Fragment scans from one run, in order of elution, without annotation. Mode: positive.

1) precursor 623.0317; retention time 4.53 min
#1 125.964:5
#2 269.922:5
#3 287.935:5
#4 289.930:7
#5 290.915:4
#6 291.927:4
#7 309.941:4
#8 311.937:4
#9 329.948:5
#10 331.943:14
#11 333.939:5
#12 351.950:10
#13 352.935:4
#14 353.946:5
#15 373.957:4
#16 391.966:4
#17 393.964:23
#18 413.969:15
#19 415.966:14
#20 455.982:22
#21 457.978:7
#22 475.989:25
#23 477.985:40
#24 478.983:4
#25 540.004:100
#26 541.008:11
#27 558.014:32
#28 623.031:85

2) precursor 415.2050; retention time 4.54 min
#1 91.023:6
#2 107.056:11
#3 117.042:3
#4 119.058:100
#5 120.062:12
#6 135.055:13

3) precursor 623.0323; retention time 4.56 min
#1 125.965:4
#2 269.923:4
#3 287.933:5
#4 289.931:7
#5 290.914:5
#6 291.926:4
#7 311.936:5
#8 331.943:12
#9 333.940:4
#10 351.950:9
#11 353.948:4
#12 373.955:4
#13 393.963:24
#14 413.970:15
#15 415.966:14
#16 455.982:20
#17 457.980:7
#18 475.990:23
#19 477.985:41
#20 540.004:100
#21 541.006:10
#22 558.015:34
#23 623.032:95

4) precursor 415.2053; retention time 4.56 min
#1 91.022:6
#2 107.056:9
#3 117.042:3
#4 119.058:100
#5 120.061:11
#6 133.040:2
#7 135.055:15

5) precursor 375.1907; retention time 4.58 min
#1 126.995:2
#2 138.996:2
#3 154.992:6
#4 179.032:10
#5 194.057:2
#6 195.064:5
#7 211.060:19
#8 212.065:3
#9 287.097:4
#10 302.122:7
#11 315.131:3
#12 319.125:11
#13 320.128:3
#14 343.163:71
#15 344.166:19
#16 345.163:4
#17 358.187:100
#18 359.190:29
#19 360.188:6
#20 375.190:94

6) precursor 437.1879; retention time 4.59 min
#1 110.043:2
#2 120.053:3
#3 129.075:3
#4 229.138:2
#5 358.189:2
#6 375.191:10
#7 376.194:2
#8 397.174:100
#9 398.176:21
#10 399.171:5
#11 412.174:2
#12 415.185:23
#13 416.192:4
#14 421.181:3
#15 435.268:2
#16 437.187:46

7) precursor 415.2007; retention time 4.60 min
#1 70.030:9
#2 83.017:4
#3 86.062:6
#4 91.023:5
#5 107.057:10
#6 108.059:5
#7 110.043:10
#8 115.058:6
#9 119.058:100
#10 120.060:19
#11 127.059:5
#12 129.076:8
#13 130.977:5
#14 133.038:6
#15 135.054:11
#16 149.109:4
#17 164.964:5
#18 170.038:4
#19 211.123:4
#20 215.092:4
#21 226.136:6
#22 303.091:4
#23 358.190:5
#24 375.190:12
#25 397.186:4
#26 413.273:10

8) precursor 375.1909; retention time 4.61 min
#1 126.994:2
#2 138.996:2
#3 154.993:5
#4 179.031:10
#5 194.056:3
#6 195.064:6
#7 211.060:20
#8 212.065:3
#9 287.097:4
#10 302.121:8
#11 303.125:2
#12 315.131:3
#13 319.125:11
#14 320.129:2
#15 343.163:75
#16 344.167:21
#17 345.163:4
#18 358.187:100
#19 359.190:30
#20 360.188:7
#21 375.190:90

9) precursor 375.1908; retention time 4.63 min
#1 126.994:3
#2 138.996:3
#3 149.072:2
#4 154.993:6
#5 179.031:11
#6 194.056:3
#7 195.064:6
#8 211.060:19
#9 212.064:3
#10 287.096:5
#11 302.121:9
#12 303.126:2
#13 315.128:3
#14 319.125:12
#15 320.128:2
#16 343.163:76
#17 344.166:19
#18 345.162:5
#19 358.187:100
#20 359.191:28
#21 360.187:6
#22 375.190:83

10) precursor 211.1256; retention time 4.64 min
#1 70.031:57
#2 72.010:20
#3 86.065:21
#4 92.992:6
#5 98.029:61
#6 110.033:6
#7 111.999:10
#8 112.963:8
#9 114.063:38
#10 130.978:7
#11 138.104:56
#12 148.987:10
#13 153.041:10
#14 154.049:100
#15 155.056:6
#16 155.131:13
#17 166.106:5
#18 183.126:29
#19 194.097:9
#20 209.108:6
#21 209.131:5
#22 211.126:69

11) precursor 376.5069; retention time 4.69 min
#1 70.029:10
#2 110.041:15
#3 120.053:26
#4 129.075:13
#5 130.975:32
#6 135.060:6
#7 136.051:6
#8 148.989:12
#9 155.059:7
#10 167.001:6
#11 181.112:6
#12 211.058:28
#13 211.127:13
#14 223.033:38
#15 231.112:7
#16 263.061:7
#17 318.225:17
#18 319.127:9
#19 343.165:30
#20 358.187:100
#21 359.190:20
#22 360.190:9

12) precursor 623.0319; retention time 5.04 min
#1 125.965:4
#2 245.922:4
#3 269.923:5
#4 287.934:4
#5 289.930:7
#6 290.915:4
#7 291.926:4
#8 329.947:4
#9 331.944:12
#10 333.938:4
#11 351.952:10
#12 353.947:4
#13 373.957:5
#14 393.964:25
#15 395.959:4
#16 413.970:15
#17 415.966:14
#18 455.982:18
#19 457.978:7
#20 475.989:22
#21 477.986:37
#22 478.982:4
#23 540.004:100
#24 541.007:10
#25 558.015:34
#26 623.032:86

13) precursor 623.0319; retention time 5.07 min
#1 125.965:4
#2 269.923:5
#3 274.918:4
#4 287.934:5
#5 289.931:8
#6 290.914:4
#7 291.928:5
#8 311.935:4
#9 329.947:5
#10 331.944:15
#11 333.939:5
#12 351.951:11
#13 353.947:5
#14 373.957:4
#15 391.968:4
#16 393.962:25
#17 395.960:5
#18 413.970:16
#19 415.966:14
#20 455.982:21
#21 457.978:6
#22 475.990:24
#23 477.985:38
#24 478.982:4
#25 540.004:100
#26 541.004:9
#27 558.015:33
#28 623.031:84

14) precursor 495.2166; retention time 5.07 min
#1 105.004:64
#2 106.007:7
#3 120.053:2
#4 126.993:2
#5 129.075:2
#6 130.975:2
#7 148.987:2
#8 154.993:3
#9 171.048:1
#10 195.065:4
#11 196.071:3
#12 211.061:14
#13 212.063:3
#14 318.115:4
#15 373.177:6
#16 374.180:2
#17 439.153:14
#18 440.155:6
#19 441.151:2
#20 478.213:4
#21 479.216:4
#22 493.294:2
#23 493.331:1
#24 495.216:100

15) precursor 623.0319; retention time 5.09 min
#1 125.965:4
#2 269.923:5
#3 287.935:4
#4 289.929:8
#5 290.915:5
#6 291.927:4
#7 292.909:4
#8 311.937:4
#9 329.948:5
#10 331.944:13
#11 333.939:4
#12 351.951:10
#13 353.946:5
#14 373.956:5
#15 391.967:3
#16 393.963:28
#17 395.960:5
#18 413.970:14
#19 415.966:14
#20 455.982:21
#21 457.978:8
#22 475.990:24
#23 477.985:40
#24 540.004:100
#25 541.007:10
#26 558.015:31
#27 559.018:4
#28 623.031:79

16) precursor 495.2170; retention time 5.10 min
#1 95.019:1
#2 105.004:58
#3 106.008:6
#4 129.073:1
#5 138.994:2
#6 154.994:2
#7 161.071:1
#8 195.064:4
#9 211.060:18
#10 212.065:3
#11 319.114:1
#12 373.175:5
#13 374.181:2
#14 375.186:2
#15 383.087:2
#16 439.152:15
#17 440.154:4
#18 478.212:7
#19 479.213:3
#20 495.216:100

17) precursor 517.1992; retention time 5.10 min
#1 110.045:2
#2 120.054:2
#3 130.974:2
#4 148.988:4
#5 171.057:2
#6 234.062:2
#7 333.068:2
#8 457.183:2
#9 475.195:2
#10 514.353:2
#11 515.367:8
#12 517.197:100

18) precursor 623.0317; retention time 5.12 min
#1 125.964:5
#2 269.923:5
#3 274.919:4
#4 287.935:4
#5 289.931:9
#6 290.914:5
#7 291.927:5
#8 311.938:4
#9 329.947:4
#10 331.944:15
#11 333.940:5
#12 349.955:4
#13 351.950:10
#14 353.947:5
#15 373.956:5
#16 391.968:4
#17 393.963:25
#18 395.958:5
#19 413.970:17
#20 415.966:16
#21 455.982:22
#22 457.978:7
#23 475.989:25
#24 477.985:42
#25 540.004:100
#26 541.005:11
#27 558.015:32
#28 623.031:82

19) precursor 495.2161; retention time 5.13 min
#1 70.029:3
#2 77.004:3
#3 86.065:3
#4 105.004:79
#5 106.009:10
#6 110.042:4
#7 148.988:3
#8 155.058:3
#9 167.002:3
#10 177.069:3
#11 181.080:3
#12 195.065:3
#13 211.060:17
#14 245.115:3
#15 328.163:3
#16 345.185:3
#17 373.176:9
#18 374.180:3
#19 383.091:3
#20 419.168:2
#21 439.150:14
#22 440.159:9
#23 441.148:5
#24 475.196:6
#25 478.212:5
#26 493.302:9
#27 495.215:100

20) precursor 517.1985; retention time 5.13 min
#1 129.071:6
#2 136.051:5
#3 143.058:7
#4 148.988:6
#5 167.001:5
#6 171.060:8
#7 233.111:5
#8 235.116:5
#9 257.106:5
#10 515.367:18
#11 517.200:100

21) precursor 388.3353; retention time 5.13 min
#1 110.044:5
#2 115.010:5
#3 130.976:4
#4 177.068:4
#5 183.128:4
#6 255.218:32
#7 256.221:9
#8 269.234:100
#9 270.237:18
#10 386.326:4

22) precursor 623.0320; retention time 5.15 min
#1 125.965:5
#2 269.923:6
#3 274.917:4
#4 287.935:6
#5 289.930:8
#6 290.914:5
#7 291.926:5
#8 329.948:5
#9 331.944:15
#10 333.941:4
#11 351.949:10
#12 352.934:4
#13 353.946:6
#14 373.955:5
#15 393.963:26
#16 395.959:4
#17 413.970:17
#18 415.966:14
#19 455.982:21
#20 457.978:7
#21 475.990:25
#22 477.985:39
#23 540.003:100
#24 541.007:9
#25 558.015:35
#26 559.016:4
#27 623.032:84

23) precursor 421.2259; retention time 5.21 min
#1 82.946:14
#2 98.945:12
#3 129.075:18
#4 130.975:100
#5 146.957:37
#6 148.987:85
#7 166.999:27
#8 171.093:10
#9 211.130:9
#10 221.037:29
#11 223.028:10
#12 247.913:15
#13 321.133:47
#14 331.943:19
#15 373.960:9
#16 415.969:12
#17 419.176:40
#18 421.229:43

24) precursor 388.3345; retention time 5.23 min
#1 88.043:5
#2 114.063:5
#3 130.976:3
#4 132.076:72
#5 133.079:10
#6 148.988:5
#7 150.086:3
#8 166.996:3
#9 194.998:3
#10 269.234:3
#11 283.250:100
#12 284.253:22
#13 388.334:11

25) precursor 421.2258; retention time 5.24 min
#1 82.946:9
#2 98.944:11
#3 110.044:9
#4 112.964:9
#5 118.975:8
#6 120.052:8
#7 125.965:14
#8 129.076:10
#9 130.975:100
#10 134.972:9
#11 146.958:14
#12 148.987:56
#13 166.999:34
#14 211.126:13
#15 221.038:11
#16 245.922:8
#17 287.943:8
#18 321.134:23
#19 322.140:8
#20 329.959:10
#21 351.948:9
#22 362.253:10
#23 373.957:11
#24 391.971:12
#25 393.955:11
#26 419.181:12
#27 419.230:8
#28 421.223:40

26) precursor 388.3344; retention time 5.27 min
#1 70.030:4
#2 84.048:2
#3 88.046:3
#4 114.063:7
#5 130.974:3
#6 132.076:60
#7 133.079:2
#8 148.992:3
#9 150.087:8
#10 195.001:4
#11 225.028:7
#12 283.250:100
#13 284.253:16
#14 299.047:3
#15 370.087:2
#16 388.335:13

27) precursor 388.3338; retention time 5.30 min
#1 84.048:6
#2 88.045:6
#3 114.062:13
#4 130.976:8
#5 132.075:75
#6 133.082:7
#7 148.990:5
#8 150.087:10
#9 167.034:7
#10 176.987:7
#11 207.013:17
#12 208.994:4
#13 223.045:23
#14 224.049:5
#15 225.027:69
#16 226.028:16
#17 227.007:6
#18 227.027:9
#19 266.980:4
#20 281.037:10
#21 283.251:100
#22 284.252:21
#23 299.050:28
#24 300.049:9
#25 371.085:5
#26 388.334:15

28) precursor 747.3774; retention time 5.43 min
#1 143.057:3
#2 195.063:4
#3 244.113:6
#4 263.129:4
#5 360.183:3
#6 518.288:4
#7 537.306:5
#8 568.283:4
#9 691.313:4
#10 730.371:4
#11 747.376:100

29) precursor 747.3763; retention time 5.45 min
#1 127.062:4
#2 211.058:5
#3 263.127:6
#4 353.151:4
#5 361.184:4
#6 462.219:4
#7 489.283:5
#8 518.281:7
#9 519.287:4
#10 568.281:5
#11 691.313:6
#12 747.377:100

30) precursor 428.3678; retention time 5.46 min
#1 83.053:3
#2 84.050:3
#3 93.041:2
#4 97.071:2
#5 109.071:3
#6 129.075:2
#7 165.143:2
#8 309.268:100
#9 310.269:32
#10 311.277:4
#11 312.280:3
#12 428.368:10

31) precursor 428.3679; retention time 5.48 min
#1 309.267:100
#2 310.271:21
#3 311.273:2
#4 324.315:2
#5 428.365:8

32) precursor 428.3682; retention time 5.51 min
#1 83.053:3
#2 95.055:3
#3 309.267:100
#4 310.269:22
#5 311.273:4
#6 428.366:7

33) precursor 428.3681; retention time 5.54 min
#1 83.053:4
#2 97.036:3
#3 109.071:5
#4 115.064:3
#5 121.073:5
#6 136.047:4
#7 223.028:4
#8 227.184:3
#9 247.224:3
#10 281.117:3
#11 309.267:100
#12 310.272:40
#13 311.282:10
#14 355.207:3
#15 428.365:4

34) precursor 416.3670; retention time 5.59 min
#1 83.052:3
#2 283.249:62
#3 284.253:14
#4 297.267:100
#5 298.269:29
#6 299.272:4
#7 416.369:11

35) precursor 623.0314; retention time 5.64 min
#1 125.964:4
#2 167.980:3
#3 245.922:3
#4 269.922:5
#5 287.934:5
#6 289.931:10
#7 290.915:4
#8 291.927:6
#9 311.936:4
#10 329.948:5
#11 331.943:13
#12 333.940:4
#13 351.950:12
#14 352.936:4
#15 353.946:5
#16 373.956:5
#17 393.963:24
#18 395.958:5
#19 413.970:14
#20 415.965:13
#21 455.983:22
#22 457.979:6
#23 475.990:24
#24 477.984:38
#25 540.004:100
#26 541.005:9
#27 558.015:32
#28 623.031:84

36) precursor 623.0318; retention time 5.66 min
#1 125.965:4
#2 245.920:4
#3 269.923:6
#4 287.936:6
#5 289.930:8
#6 290.915:4
#7 291.925:5
#8 311.935:4
#9 329.947:6
#10 331.943:14
#11 333.938:5
#12 349.955:4
#13 351.950:10
#14 353.945:5
#15 373.955:5
#16 393.963:23
#17 395.959:5
#18 413.971:14
#19 415.965:15
#20 455.983:23
#21 457.978:6
#22 475.988:22
#23 477.985:41
#24 540.004:100
#25 541.004:12
#26 558.016:35
#27 619.436:4
#28 623.032:88

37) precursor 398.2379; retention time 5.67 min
#1 95.055:3
#2 109.073:5
#3 283.251:12
#4 395.157:3
#5 396.164:4
#6 396.199:3
#7 398.238:100

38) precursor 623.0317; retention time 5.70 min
#1 125.964:4
#2 269.923:5
#3 287.934:4
#4 289.930:7
#5 290.914:5
#6 311.937:4
#7 329.947:4
#8 331.944:12
#9 333.939:5
#10 351.950:9
#11 353.948:5
#12 373.958:4
#13 393.963:22
#14 395.958:4
#15 413.971:15
#16 415.966:12
#17 455.983:21
#18 457.978:6
#19 475.988:22
#20 477.986:39
#21 478.985:4
#22 540.004:100
#23 541.006:11
#24 558.014:33
#25 559.016:4
#26 619.437:4
#27 620.440:5
#28 623.031:88

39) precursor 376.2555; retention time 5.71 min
#1 86.029:25
#2 117.043:31
#3 119.058:82
#4 120.061:5
#5 130.052:6
#6 131.060:6
#7 133.074:3
#8 145.077:100
#9 146.081:17
#10 157.078:3
#11 159.094:50
#12 160.097:6
#13 171.097:3
#14 185.111:10
#15 358.188:3
#16 376.254:9

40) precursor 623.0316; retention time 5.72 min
#1 125.965:4
#2 269.924:5
#3 274.918:4
#4 287.934:4
#5 289.930:8
#6 290.914:4
#7 329.948:5
#8 331.943:13
#9 333.939:5
#10 349.954:4
#11 351.950:11
#12 352.938:4
#13 353.946:5
#14 373.956:5
#15 393.963:26
#16 395.961:5
#17 413.970:16
#18 415.967:15
#19 455.982:20
#20 457.978:7
#21 475.989:24
#22 477.985:39
#23 478.984:4
#24 540.004:100
#25 541.006:11
#26 558.015:34
#27 559.017:3
#28 623.032:87

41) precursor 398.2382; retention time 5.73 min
#1 136.051:3
#2 283.246:3
#3 285.224:4
#4 297.263:4
#5 396.228:7
#6 398.237:100

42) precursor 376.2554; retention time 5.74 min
#1 86.030:12
#2 98.030:5
#3 117.041:31
#4 119.058:100
#5 120.056:11
#6 131.060:14
#7 132.062:6
#8 145.077:91
#9 146.081:13
#10 159.093:42
#11 171.092:7
#12 186.116:6
#13 313.291:5
#14 376.256:10

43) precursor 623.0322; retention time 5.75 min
#1 125.964:5
#2 269.924:7
#3 274.919:4
#4 287.935:4
#5 289.930:8
#6 290.917:4
#7 291.927:5
#8 309.941:4
#9 329.948:4
#10 331.943:15
#11 333.939:5
#12 351.950:11
#13 353.948:5
#14 373.956:5
#15 393.963:25
#16 395.959:5
#17 411.975:4
#18 413.972:18
#19 415.966:15
#20 455.984:22
#21 457.978:7
#22 475.990:21
#23 477.985:39
#24 478.987:4
#25 540.003:100
#26 541.006:10
#27 558.015:34
#28 623.031:82

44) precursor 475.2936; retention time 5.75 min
#1 147.092:3
#2 251.031:100
#3 252.035:14
#4 253.036:2
#5 269.043:4
#6 307.097:81
#7 308.102:14
#8 309.103:3
#9 325.110:3
#10 363.162:61
#11 364.166:11
#12 365.168:3
#13 419.229:3

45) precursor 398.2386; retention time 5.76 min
#1 123.091:14
#2 283.252:20
#3 297.269:10
#4 311.284:12
#5 398.237:100

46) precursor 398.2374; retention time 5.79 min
#1 121.074:19
#2 398.238:100

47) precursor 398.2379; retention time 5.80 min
#1 159.094:14
#2 283.249:30
#3 398.238:100

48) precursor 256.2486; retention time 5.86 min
#1 88.044:15
#2 102.064:11
#3 130.095:5
#4 144.114:4
#5 158.134:4
#6 186.162:4
#7 256.249:100

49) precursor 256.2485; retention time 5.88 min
#1 81.037:4
#2 88.044:16
#3 102.065:16
#4 256.248:100

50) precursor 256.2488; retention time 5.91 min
#1 88.045:6
#2 102.060:12
#3 116.079:5
#4 195.091:4
#5 200.181:4
#6 256.248:100

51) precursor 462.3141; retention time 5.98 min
#1 350.181:13
#2 351.185:4
#3 459.348:4
#4 462.315:100

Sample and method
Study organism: Skin microbe isolates
Instrument: impact HD
Sample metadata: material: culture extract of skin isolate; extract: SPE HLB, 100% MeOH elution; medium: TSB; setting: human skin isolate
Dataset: Human Skin Microbiome Isolates
MassIVE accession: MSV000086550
